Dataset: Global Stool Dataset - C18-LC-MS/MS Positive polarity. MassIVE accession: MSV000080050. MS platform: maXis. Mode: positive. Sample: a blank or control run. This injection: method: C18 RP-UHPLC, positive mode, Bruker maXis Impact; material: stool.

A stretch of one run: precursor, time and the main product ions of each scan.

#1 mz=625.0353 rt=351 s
287.945; 2
289.941; 2
331.954; 4
351.958; 2
373.966; 2
393.971; 4
413.978; 3
415.973; 3
455.985; 3
475.990; 5
477.990; 7
540.004; 17
541.006; 6
558.018; 5
622.028; 100
623.031; 39

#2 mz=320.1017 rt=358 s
134.099; 11
146.105; 10
150.078; 10
157.908; 10
164.986; 9
176.143; 59
181.043; 13
186.980; 9
194.075; 15
194.913; 9
213.056; 11
225.045; 10
231.909; 10
233.081; 9
235.093; 9
236.904; 9
252.115; 100
253.119; 11
254.113; 15
255.113; 12
256.918; 11
270.948; 10

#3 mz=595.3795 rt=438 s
62.015; 6
142.058; 6
149.028; 7
213.111; 8
229.087; 6
258.949; 6
262.104; 6
270.987; 8
293.236; 6
301.136; 9
327.197; 6
339.216; 6
357.227; 6
361.731; 6
365.116; 7
372.853; 6
386.926; 6
404.017; 6
423.054; 6
469.245; 6
537.308; 6
595.381; 100

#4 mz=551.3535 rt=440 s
155.070; 8
167.107; 6
171.008; 6
172.100; 5
229.105; 6
238.962; 5
246.978; 7
259.948; 6
263.054; 8
283.865; 6
296.230; 7
307.894; 6
331.223; 6
337.048; 6
337.110; 6
385.332; 7
402.911; 6
425.237; 6
437.188; 7
465.235; 6
472.100; 8
551.354; 100

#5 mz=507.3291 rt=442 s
114.919; 10
132.097; 8
147.005; 7
162.919; 7
163.061; 6
212.012; 6
226.982; 7
271.977; 6
292.879; 8
307.821; 6
312.864; 6
313.097; 6
335.135; 6
365.416; 7
389.170; 8
403.741; 6
422.176; 8
422.225; 7
433.869; 6
478.006; 7
503.938; 6
507.327; 100

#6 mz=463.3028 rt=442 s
116.983; 6
139.081; 9
156.052; 7
186.957; 7
192.900; 7
201.070; 8
221.916; 7
224.038; 7
226.105; 6
271.177; 7
336.413; 6
339.938; 8
343.812; 6
349.989; 7
376.166; 12
391.799; 6
403.218; 6
404.941; 6
417.211; 6
433.273; 6
440.858; 7
463.304; 100

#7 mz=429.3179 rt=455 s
109.971; 7
145.980; 7
153.936; 8
173.107; 9
189.160; 7
199.126; 7
202.864; 8
208.943; 9
217.047; 9
222.927; 8
235.215; 8
238.102; 7
243.098; 7
245.039; 7
259.839; 8
270.091; 10
274.860; 9
309.805; 8
311.298; 20
313.952; 8
318.020; 7
429.317; 100

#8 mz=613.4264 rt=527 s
163.010; 8
172.093; 9
187.109; 10
197.022; 9
220.039; 11
222.105; 9
242.853; 11
247.103; 11
252.900; 11
260.972; 9
279.062; 8
300.819; 9
355.058; 13
399.241; 12
404.985; 15
420.156; 9
441.309; 9
457.195; 9
464.695; 9
474.202; 15
476.716; 10
613.424; 100

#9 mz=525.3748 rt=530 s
117.086; 5
127.077; 7
155.070; 6
172.093; 6
173.065; 5
215.130; 5
224.884; 5
268.112; 5
270.075; 6
270.994; 5
273.060; 6
310.853; 5
326.201; 6
371.813; 7
385.188; 5
399.283; 5
441.067; 5
477.815; 6
522.312; 6
522.590; 7
523.271; 6
525.375; 100

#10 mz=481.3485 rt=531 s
107.964; 8
116.994; 11
117.959; 6
133.982; 7
148.002; 6
151.070; 8
160.001; 7
171.091; 6
174.016; 8
177.119; 8
184.989; 7
197.106; 9
201.998; 7
213.108; 7
328.053; 7
332.816; 7
353.288; 7
360.133; 7
441.301; 6
450.811; 7
479.257; 9
481.350; 100

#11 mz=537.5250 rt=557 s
107.081; 10
115.960; 12
164.996; 10
181.949; 8
277.078; 9
281.291; 26
282.275; 100
283.277; 37
284.273; 11
284.806; 11
285.818; 9
295.886; 15
299.303; 26
300.302; 13
301.212; 8
309.283; 9
310.304; 17
311.300; 9
313.845; 9
400.852; 10
479.234; 8
501.345; 9

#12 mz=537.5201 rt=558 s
116.061; 5
139.908; 6
184.885; 11
205.025; 5
206.879; 5
214.005; 6
218.129; 7
221.093; 5
242.834; 5
247.056; 5
252.953; 5
271.265; 6
281.289; 12
282.271; 100
283.276; 26
284.284; 6
286.991; 6
299.295; 20
302.101; 6
310.299; 6
324.837; 5
327.328; 8

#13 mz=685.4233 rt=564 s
96.917; 8
109.075; 9
111.073; 12
147.058; 6
172.934; 6
228.136; 7
245.063; 6
255.104; 8
284.819; 7
326.771; 6
368.984; 5
393.159; 6
398.975; 7
404.966; 6
409.255; 6
426.017; 9
474.168; 8
553.330; 6
567.269; 6
567.946; 7
643.462; 5
685.424; 100

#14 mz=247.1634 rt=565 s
83.059; 6
95.060; 7
107.061; 20
108.065; 5
109.073; 6
119.048; 6
124.085; 100
125.088; 13
130.082; 5
136.087; 6
148.085; 33
148.962; 5
162.090; 5
163.099; 6
165.112; 27
166.113; 9
189.112; 6
191.079; 6
201.118; 6
204.109; 6
220.086; 5
229.137; 6

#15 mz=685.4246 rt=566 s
175.951; 12
190.898; 7
200.073; 7
206.073; 6
234.967; 7
237.157; 6
266.009; 6
268.763; 6
274.991; 6
277.910; 6
284.806; 6
311.139; 6
338.271; 7
459.270; 7
496.301; 6
499.966; 7
543.984; 7
552.318; 7
609.383; 6
665.193; 6
683.417; 10
685.422; 100

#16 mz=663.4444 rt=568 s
106.887; 8
123.113; 8
165.104; 7
196.108; 7
383.133; 22
384.143; 7
439.200; 40
440.201; 20
441.216; 8
446.767; 8
493.308; 7
495.258; 100
496.261; 33
515.449; 7
522.662; 9
551.320; 45
552.319; 17
553.331; 7
607.386; 18
608.388; 14
661.423; 8
663.444; 11

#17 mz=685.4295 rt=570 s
133.091; 2
154.043; 3
181.047; 3
181.934; 3
184.893; 2
190.905; 2
196.870; 2
243.840; 3
268.119; 3
319.981; 2
321.228; 3
322.975; 2
355.070; 2
358.883; 2
369.785; 2
413.302; 2
455.294; 2
496.283; 2
554.333; 2
667.841; 3
683.450; 3
685.427; 100

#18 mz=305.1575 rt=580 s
59.999; 9
84.079; 9
85.076; 11
112.022; 12
119.083; 8
125.075; 9
136.050; 9
154.020; 9
162.909; 12
191.099; 12
192.070; 10
193.124; 9
197.104; 9
209.096; 9
210.089; 10
225.067; 9
236.143; 8
241.900; 9
245.167; 9
248.108; 9
303.148; 11
305.157; 100

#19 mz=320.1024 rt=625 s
78.076; 12
110.070; 9
115.964; 14
116.065; 8
135.082; 9
155.036; 8
160.119; 9
162.097; 12
176.143; 65
177.155; 10
178.087; 10
183.104; 8
197.118; 9
198.101; 11
205.051; 10
216.149; 9
241.112; 8
252.116; 100
253.119; 12
253.151; 11
254.111; 26
255.103; 8

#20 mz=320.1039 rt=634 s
80.948; 13
94.066; 11
126.966; 10
134.098; 16
138.131; 9
142.054; 10
145.093; 9
146.074; 12
146.093; 9
159.110; 17
175.096; 9
176.144; 39
191.900; 11
205.202; 9
207.058; 10
238.105; 9
252.117; 100
253.121; 35
254.114; 28
275.123; 10
289.214; 10
318.284; 13

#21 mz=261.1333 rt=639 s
107.066; 10
109.073; 12
126.083; 9
135.075; 8
135.092; 9
136.078; 8
139.091; 10
147.095; 9
149.070; 11
157.093; 8
161.072; 11
173.082; 16
174.135; 12
180.067; 11
187.127; 9
190.107; 11
202.104; 9
203.050; 10
204.065; 10
244.170; 9
248.006; 10
261.132; 100

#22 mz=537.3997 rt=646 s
133.100; 10
145.125; 10
194.094; 7
195.134; 7
205.106; 7
282.284; 15
356.069; 7
483.184; 6
493.173; 10
495.418; 7
504.304; 7
507.120; 6
533.168; 7
534.505; 7
535.331; 4
535.765; 7
537.397; 100

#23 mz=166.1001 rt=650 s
77.044; 7
83.062; 12
92.035; 4
107.060; 18
107.075; 5
107.966; 4
108.063; 6
109.074; 4
112.091; 4
120.084; 4
122.064; 4
122.087; 4
123.059; 4
123.074; 8
123.094; 7
124.089; 100
125.075; 8
125.091; 13
126.082; 4
131.063; 4
148.085; 7
164.123; 4

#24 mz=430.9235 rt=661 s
90.979; 46
107.967; 15
124.091; 9
129.997; 8
135.001; 8
138.995; 7
141.055; 10
149.079; 8
158.968; 95
190.021; 8
193.024; 8
217.952; 7
220.121; 7
226.113; 7
226.956; 100
227.269; 8
268.063; 15
305.165; 7
331.183; 8
352.072; 8
389.140; 8
404.006; 8

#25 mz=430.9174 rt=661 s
86.060; 9
90.977; 100
124.097; 6
158.966; 96
159.977; 9
160.972; 7
184.891; 11
194.041; 6
203.972; 7
214.019; 6
216.900; 6
218.925; 6
226.081; 6
226.953; 59
244.081; 8
252.147; 7
252.879; 7
268.064; 10
288.040; 7
390.163; 6
429.261; 9
429.315; 6
